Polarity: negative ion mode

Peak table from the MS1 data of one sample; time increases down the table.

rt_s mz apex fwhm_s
587 435.670 8.1e0 10
588 526.690 1.0e1 10
589 390.783 1.6e1 7
589 398.725 1.0e1 6
590 344.845 3.4e1 14
590 202.886 3.3e1 23
590 256.819 2.3e1 11
590 503.716 2.1e1 8
591 144.891 3.6e1 20
591 358.719 1.3e1 7
593 362.720 2.5e1 8
593 166.882 1.8e1 9
593 420.775 1.3e1 7
593 176.844 1.2e1 10
594 316.861 1.6e1 12
594 250.934 1.3e1 11
595 340.845 2.4e1 7
595 316.754 2.1e1 9
595 774.491 7.1e0 6
596 402.795 1.5e1 8
596 358.712 1.2e1 11
597 137.003 2.8e1 41
597 188.880 1.9e1 14
597 496.718 1.6e1 10
597 294.794 1.4e1 4
597 300.856 1.3e1 20
597 314.742 1.2e1 12
597 631.550 7.1e0 9
598 143.894 3.5e1 33
598 344.843 2.6e1 4
598 298.786 2.6e1 8
598 243.849 2.1e1 15
598 299.777 1.8e1 11
598 163.883 1.4e1 26
598 647.621 1.1e1 9
598 103.915 6.1e0 11
599 174.888 2.1e1 12
599 365.708 1.8e1 6
599 201.882 1.3e1 15
600 307.775 3.3e1 19
